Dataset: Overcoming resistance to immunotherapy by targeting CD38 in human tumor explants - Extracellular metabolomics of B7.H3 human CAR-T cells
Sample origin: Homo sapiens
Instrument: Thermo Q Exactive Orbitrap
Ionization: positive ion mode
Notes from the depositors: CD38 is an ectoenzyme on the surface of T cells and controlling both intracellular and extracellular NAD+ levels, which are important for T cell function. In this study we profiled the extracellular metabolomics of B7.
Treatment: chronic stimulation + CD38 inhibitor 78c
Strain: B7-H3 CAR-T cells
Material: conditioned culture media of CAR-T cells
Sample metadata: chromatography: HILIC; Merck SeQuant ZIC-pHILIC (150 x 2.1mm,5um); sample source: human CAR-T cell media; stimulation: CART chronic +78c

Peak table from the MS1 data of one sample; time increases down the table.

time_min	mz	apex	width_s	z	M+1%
1.74	788.615	5.1e5	17	1	43
1.74	343.132	5.0e5	10	-	-
1.74	743.278	4.9e5	14	1	46
1.74	584.243	4.7e5	15	-	-
1.74	405.321	4.3e5	15	-	-
1.74	395.277	3.6e5	18	-	-
1.74	482.406	3.6e5	18	-	-
1.76	327.253	3.6e6	15	1	23
1.76	281.138	2.6e6	16	1	16
1.76	537.215	6.3e5	15	-	-
1.76	457.239	5.6e5	15	-	-
1.76	519.185	4.2e5	15	-	-
1.76	415.241	4.2e5	13	-	-
1.76	518.276	3.8e5	12	-	-
1.76	404.301	3.6e5	14	-	-
1.78	453.168	9.0e5	15	1	24
1.78	86.096	5.5e5	20	-	-
1.78	459.237	4.1e5	14	-	-
1.78	398.241	3.7e5	13	-	-
1.80	140.082	3.0e6	5	-	-
1.80	437.194	2.8e6	15	1	28
1.80	122.071	2.1e6	5	-	-
1.80	110.071	2.1e6	5	-	-
1.80	151.098	2.0e6	5	-	-
1.80	98.071	2.0e6	5	-	-
1.80	154.098	2.0e6	5	-	-
1.80	136.087	2.0e6	6	-	-
1.80	362.290	1.7e6	14	1	24
1.80	179.093	1.6e6	6	-	-
1.80	101.071	1.6e6	5	-	-
1.80	163.098	1.5e6	5	-	-
1.80	473.265	1.4e6	8	1	20
1.80	484.191	1.4e6	10	1	28
1.80	193.109	1.4e6	7	-	-
1.80	487.281	1.4e6	5	-	-
1.80	327.232	1.3e6	13	1	22
1.80	170.092	1.3e6	6	-	-
1.80	441.208	1.3e6	14	1	26
1.80	125.082	1.3e6	5	-	-
1.80	123.067	1.3e6	7	-	-
1.80	345.263	1.3e6	16	1	20
1.80	155.093	1.2e6	6	-	-
1.80	367.246	1.2e6	14	-	-
1.80	360.180	1.2e6	15	1	29
1.80	138.066	1.2e6	5	-	-
1.80	181.108	1.1e6	8	-	-
1.80	152.082	1.1e6	5	-	-
1.80	113.071	1.1e6	5	-	-
1.80	169.108	1.1e6	8	-	-
1.80	167.093	1.0e6	6	-	-
1.80	383.219	9.8e5	10	1	19
1.80	115.087	9.3e5	8	-	-
1.80	220.119	9.1e5	8	-	-
1.80	141.077	9.0e5	8	-	-
1.80	139.098	8.6e5	6	-	-
1.80	127.087	8.6e5	5	-	-
1.80	164.093	8.6e5	9	-	-
1.80	168.113	8.4e5	7	-	-
1.80	97.076	8.3e5	5	-	-
1.80	175.098	8.3e5	8	-	-
1.80	191.093	7.8e5	10	-	-
1.80	243.183	7.8e5	15	2	31
1.80	138.103	7.7e5	8	-	-
1.80	145.097	7.4e5	8	-	-
1.80	321.242	7.3e5	13	-	-
1.80	195.088	6.7e5	7	-	-
1.80	195.124	5.8e5	8	-	-
1.80	142.098	5.6e5	8	-	-
1.80	345.242	5.4e5	15	-	-
1.80	344.158	4.4e5	16	-	-
1.80	442.338	4.4e5	13	-	-
1.80	431.161	4.2e5	8	-	-
1.80	331.002	4.0e5	12	-	-
1.80	385.235	3.6e5	10	-	-
1.80	371.047	3.6e5	9	-	-
1.82	105.033	2.1e6	14	1	11
1.82	387.193	1.6e6	14	1	22
1.82	327.008	1.4e6	13	-	-
1.82	329.005	1.3e6	12	-	-
1.82	279.159	9.9e5	13	1	16
1.82	378.264	9.2e5	13	-	-
1.82	301.216	9.0e5	12	-	-
1.82	343.227	8.8e5	16	-	-
1.82	359.221	8.0e5	13	1	25
1.82	319.226	7.8e5	13	-	-
1.82	297.242	7.3e5	14	-	-
1.82	267.195	7.0e5	14	-	-
1.82	303.232	6.9e5	12	-	-
1.82	325.216	6.7e5	13	-	-
1.82	361.237	6.0e5	12	-	-
1.82	380.279	4.8e5	13	-	-
1.82	330.264	4.6e5	9	-	-
1.82	293.210	4.4e5	9	-	-
1.82	277.216	4.4e5	10	-	-
1.82	288.253	4.3e5	9	-	-
1.82	354.263	4.1e5	12	-	-
1.82	253.216	4.0e5	12	-	-
1.82	329.268	3.8e5	10	-	-
1.84	162.076	3.1e6	10	-	-
1.84	536.213	2.3e6	14	-	-
1.84	458.234	1.6e6	14	-	-
1.84	524.372	7.3e5	14	-	-
1.84	276.196	7.2e5	12	1	31
1.84	271.227	7.2e5	13	-	-
1.84	353.079	6.8e5	12	-	-
1.84	235.165	6.5e5	7	-	-
1.84	337.236	6.4e5	9	-	-
1.84	147.040	6.1e5	8	-	-
1.84	171.138	6.1e5	12	-	-
1.84	535.216	5.6e5	15	-	-
1.84	249.185	5.2e5	9	-	-
1.84	285.206	4.3e5	10	-	-
1.84	596.364	4.2e5	7	-	-
1.84	299.200	3.7e5	8	-	-
1.86	316.212	1.6e6	12	-	-
1.86	104.107	1.3e6	16	-	-
1.86	240.121	1.2e6	10	-	-
1.86	384.296	7.1e5	10	-	-
1.86	351.180	6.0e5	8	-	-
1.86	244.227	5.8e5	8	-	-
1.86	345.275	5.7e5	8	-	-
1.86	238.180	5.1e5	8	-	-
1.86	279.232	5.0e5	13	-	-
1.86	357.205	4.6e5	10	-	-
1.86	107.086	4.4e5	15	-	-
1.86	290.171	4.4e5	8	-	-
1.86	361.122	3.9e5	6	-	-
1.88	239.128	1.0e6	9	-	-
1.88	317.211	5.4e5	9	-	-
1.88	280.137	4.8e5	9	-	-
1.88	375.215	4.1e5	8	-	-
1.88	235.154	3.8e5	6	-	-
1.88	263.164	3.7e5	6	-	-
1.88	261.110	3.6e5	6	-	-
1.89	192.138	1.9e6	9	-	-
1.89	295.227	1.2e6	12	1	20
1.89	353.230	1.1e6	7	-	-
1.89	269.211	1.1e6	9	-	-
1.89	191.164	1.1e6	8	-	-
1.89	606.345	9.3e5	13	1	30
1.89	296.131	7.4e5	7	1	26
1.89	390.071	7.0e5	7	-	-
1.89	295.118	6.1e5	17	-	-
1.89	396.274	5.0e5	12	-	-
1.89	309.204	5.0e5	9	-	-
1.89	401.262	4.9e5	9	-	-
1.89	740.464	4.4e5	8	-	-
1.89	269.138	3.9e5	5	-	-
1.91	652.412	2.0e6	13	-	-
1.91	331.248	1.7e6	8	-	-
1.91	309.227	1.5e6	8	-	-
1.91	313.237	1.0e6	9	-	-
1.91	163.133	8.5e5	7	-	-
1.91	211.097	6.9e5	6	-	-
1.91	255.159	6.7e5	5	-	-
1.91	279.134	5.9e5	6	-	-
1.91	377.231	4.6e5	8	-	-
1.91	319.074	4.3e5	5	-	-
1.93	142.032	3.4e6	3	-	-
1.93	251.185	2.0e6	9	-	-
1.93	500.305	1.2e6	7	-	-
1.93	349.122	1.0e6	5	-	-
1.93	696.437	9.8e5	17	-	-
1.93	379.248	7.7e5	10	-	-
1.93	465.286	6.3e5	5	-	-
1.93	372.274	5.7e5	6	-	-
1.95	521.336	1.0e6	14	-	-
1.95	115.035	7.2e5	10	-	-
1.97	160.054	3.6e6	8	-	-
1.97	564.359	3.5e6	13	-	-
1.97	76.798	3.4e6	8	-	-
1.97	517.331	2.6e6	13	1	31
1.97	608.386	2.6e6	11	1	38
1.97	335.139	2.3e6	13	-	-
1.97	381.167	1.2e6	11	-	-
1.97	182.025	1.2e6	8	-	-
1.97	482.294	1.1e6	13	-	-
1.99	494.142	3.3e6	9	1	27
1.99	510.170	1.7e6	9	-	-
1.99	313.098	1.2e6	9	-	-
1.99	130.065	9.1e5	13	-	-
1.99	70.065	6.3e5	8	-	-
2.01	669.205	3.4e6	9	1	41
2.01	217.064	2.4e6	8	-	-
2.01	464.283	2.4e6	10	-	-
2.01	83.775	2.2e6	10	-	-
2.01	100.021	1.4e6	9	-	-
2.01	210.149	1.1e6	11	-	-
2.01	366.148	8.0e5	19	-	-
2.01	91.736	7.4e5	9	-	-
2.03	198.053	3.4e6	9	-	-
2.03	161.040	3.2e6	9	-	-
2.03	91.053	3.2e6	7	-	-
2.03	177.068	3.0e6	9	-	-
2.03	393.159	2.1e6	8	-	-
2.03	120.081	1.9e6	8	-	-
2.03	505.212	1.8e6	13	-	-
2.03	76.797	1.6e6	7	-	-
2.03	87.026	1.5e6	9	-	-
2.03	291.116	1.2e6	8	-	-
2.03	115.037	1.1e6	6	-	-
2.03	230.248	1.0e6	11	-	-
2.03	713.168	9.3e5	9	-	-
2.03	92.058	8.4e5	6	-	-
2.03	257.128	8.0e5	11	-	-
2.03	253.155	7.7e5	9	-	-
2.05	375.098	2.2e6	14	-	-
2.05	302.114	1.8e6	11	-	-
2.05	344.298	1.5e6	16	-	-
2.05	176.010	1.5e6	10	-	-
2.05	160.021	1.2e6	8	-	-
2.05	176.044	8.8e5	9	-	-
2.07	261.106	5.0e5	11	-	-
2.09	174.058	2.9e6	10	-	-
2.09	128.053	2.6e6	9	-	-
2.09	379.070	1.7e6	17	-	-
2.09	136.076	1.5e6	28	-	-
2.09	439.172	1.4e6	15	-	-
2.09	467.348	8.0e5	7	-	-
2.09	77.281	4.3e5	5	-	-
2.10	353.047	3.7e6	8	1	23
2.10	199.097	3.1e6	8	-	-
2.10	450.322	2.7e6	11	1	33
2.10	665.208	1.9e6	7	-	-
2.10	347.083	1.8e6	9	-	-
2.10	414.300	1.6e6	13	-	-
2.10	371.227	1.1e6	8	-	-
2.10	240.232	1.0e6	17	-	-
2.10	349.258	7.7e5	5	-	-
2.10	415.304	7.5e5	6	-	-
2.10	177.102	7.5e5	8	-	-
2.10	281.150	6.9e5	13	-	-
2.10	252.098	6.3e5	5	-	-
2.10	193.061	6.2e5	5	-	-
2.12	226.180	3.3e6	8	-	-
2.12	244.191	2.0e6	7	-	-
2.12	263.121	1.7e6	11	-	-
2.12	617.246	1.4e6	6	-	-
2.12	449.136	1.0e6	5	-	-
2.12	367.176	9.7e5	7	-	-
2.12	313.237	5.8e5	6	-	-
2.14	327.201	3.5e6	7	1	17
2.14	329.093	3.1e6	20	1	17
2.14	432.311	2.2e6	11	-	-
2.14	253.143	2.1e6	8	-	-
2.14	151.050	1.8e6	7	-	-
2.14	193.144	1.7e6	7	-	-
2.14	533.326	1.4e6	7	-	-
2.14	349.183	1.3e6	8	-	-
2.14	231.149	1.2e6	16	-	-
2.14	212.128	1.2e6	14	-	-
2.14	280.165	1.1e6	10	-	-
2.14	211.144	9.2e5	7	-	-
2.14	347.104	8.7e5	15	-	-
2.14	250.155	8.0e5	6	-	-
2.14	297.121	6.8e5	9	-	-
2.14	293.113	6.8e5	7	-	-
2.14	345.067	6.2e5	15	-	-
2.14	293.149	5.2e5	14	-	-
2.14	155.107	5.2e5	62	-	-
2.14	117.091	5.0e5	5	-	-
2.14	273.123	4.0e5	15	-	-
2.14	331.139	3.8e5	13	-	-
2.16	135.102	3.0e6	6	-	-
2.16	251.175	2.1e6	10	-	-
2.16	321.090	1.9e6	7	-	-
2.16	156.138	1.6e6	9	-	-
2.16	275.139	1.5e6	16	-	-
2.16	251.103	1.3e6	52	-	-
2.16	315.264	1.0e6	8	-	-
2.16	233.124	1.0e6	7	-	-
2.16	212.165	1.0e6	7	-	-
2.16	225.123	9.6e5	7	-	-
2.16	263.139	9.3e5	9	-	-
2.16	187.144	8.3e5	14	-	-
2.16	316.248	7.0e5	9	-	-
2.16	171.065	6.8e5	9	-	-
2.16	230.092	6.0e5	8	-	-
2.16	368.095	5.8e5	6	-	-
2.16	125.082	5.6e5	21	-	-
2.16	183.102	5.1e5	8	-	-
2.16	231.124	5.1e5	10	-	-
2.16	123.067	4.2e5	14	-	-
2.16	281.175	4.2e5	8	-	-
2.16	247.144	4.2e5	11	-	-
2.16	266.150	3.9e5	8	-	-
2.16	760.584	3.9e5	8	-	-
2.18	508.175	2.9e6	8	1	26
2.18	490.286	1.8e6	6	-	-
2.18	190.098	1.8e6	9	-	-
2.18	212.101	1.5e6	8	-	-
2.18	226.071	1.0e6	6	-	-
2.18	302.233	1.0e6	6	-	-
2.18	534.312	9.7e5	6	-	-
2.18	339.155	8.7e5	7	-	-
2.18	232.108	8.6e5	13	-	-
2.18	152.107	7.6e5	11	-	-
2.18	510.320	6.9e5	6	-	-
2.18	620.364	6.6e5	3	-	-
2.18	321.131	6.2e5	6	-	-
2.18	142.123	6.2e5	16	-	-
2.18	267.159	5.7e5	8	-	-
2.18	206.045	5.6e5	14	-	-
2.18	89.060	5.5e5	13	-	-
2.18	836.299	5.4e5	5	-	-
2.18	255.159	5.2e5	7	-	-
2.18	368.127	4.6e5	5	-	-
2.18	260.103	4.4e5	11	-	-
2.18	154.123	4.4e5	13	-	-
2.18	278.114	4.3e5	13	-	-
2.18	330.145	4.1e5	6	-	-
2.18	274.119	4.1e5	9	-	-
2.18	230.175	4.1e5	5	-	-
2.18	260.113	4.0e5	5	-	-
2.18	205.097	4.0e5	14	-	-
2.18	166.086	4.0e5	17	-	-
2.18	235.054	3.8e5	8	-	-
2.18	167.107	3.7e5	10	-	-
2.20	466.201	3.6e6	5	1	32
2.20	545.207	3.5e6	6	1	26
2.20	325.122	3.0e6	13	1	19
2.20	402.234	2.9e6	5	1	21
2.20	446.260	2.8e6	5	-	-
2.20	281.095	2.8e6	6	-	-
2.20	170.118	2.4e6	17	-	-
2.20	249.124	2.3e6	6	-	-
2.20	274.107	2.2e6	6	1	19
2.20	475.219	2.1e6	6	-	-
2.20	98.071	2.0e6	7	-	-
2.20	231.113	1.9e6	10	1	18
2.20	305.157	1.5e6	9	-	-
2.20	153.102	1.5e6	15	-	-
2.20	151.087	1.4e6	10	-	-
2.20	253.071	1.3e6	8	-	-
2.20	466.316	1.3e6	6	-	-
2.20	566.136	1.3e6	7	-	-
2.20	301.122	1.1e6	5	-	-
2.20	288.217	1.1e6	6	-	-
2.20	122.071	1.1e6	13	-	-
2.20	151.098	1.1e6	11	-	-
2.20	104.107	1.1e6	40	-	-
2.20	163.075	1.0e6	8	-	-
2.20	110.071	1.0e6	7	-	-
2.20	101.071	9.4e5	11	-	-
2.20	284.133	9.3e5	7	-	-
2.20	97.076	9.3e5	6	-	-
2.20	162.092	8.2e5	9	-	-
2.20	229.155	7.9e5	7	-	-
2.20	193.109	7.4e5	6	-	-
2.20	179.093	7.4e5	7	-	-
2.20	204.102	7.2e5	6	-	-
2.20	299.149	7.1e5	6	-	-
2.20	220.043	6.9e5	5	-	-
2.20	222.124	6.3e5	10	-	-
2.20	203.082	6.2e5	11	-	-
2.20	133.086	6.0e5	13	-	-
2.20	163.098	6.0e5	15	-	-
2.20	261.122	5.5e5	40	-	-
2.20	135.080	5.4e5	8	-	-
2.20	315.134	4.8e5	8	-	-
2.20	405.141	4.7e5	8	-	-
2.20	86.096	4.7e5	44	-	-
2.20	111.092	4.3e5	8	-	-
2.20	165.102	4.2e5	14	-	-
2.20	307.129	4.2e5	9	-	-
2.20	265.129	4.2e5	11	-	-
2.20	323.106	4.0e5	6	-	-
2.22	304.129	3.8e6	9	1	14
2.22	202.086	3.7e6	7	-	-
2.22	227.103	3.0e6	10	1	11
2.22	174.149	2.8e6	9	1	12
2.22	261.131	1.7e6	9	-	-
2.22	287.233	1.0e6	5	-	-
2.22	162.076	9.6e5	12	-	-
2.22	262.151	8.9e5	8	-	-
2.22	222.113	7.8e5	16	-	-
2.22	291.134	7.4e5	12	-	-
2.22	320.124	7.2e5	13	-	-
2.22	184.170	5.6e5	7	-	-
2.22	276.098	5.4e5	10	-	-
2.22	324.119	5.3e5	9	-	-
2.22	235.133	5.1e5	8	-	-
2.22	396.153	4.8e5	9	-	-
2.22	198.149	4.7e5	9	-	-
2.22	233.092	3.9e5	12	-	-
2.22	126.091	3.6e5	29	-	-
2.24	200.145	2.2e6	9	-	-
2.24	274.201	7.6e5	9	-	-
2.24	238.107	3.9e5	23	-	-
2.26	225.087	2.6e6	12	1	14
2.26	358.207	1.5e6	12	-	-
2.26	271.165	8.6e5	18	-	-
2.26	165.066	7.9e5	13	-	-
2.26	220.108	6.0e5	28	-	-
2.26	244.082	4.9e5	15	-	-
2.26	199.149	4.5e5	12	-	-
2.26	294.108	4.4e5	20	-	-
2.26	284.095	4.3e5	10	-	-
2.26	343.150	3.6e5	15	-	-
2.28	124.063	1.8e6	15	-	-
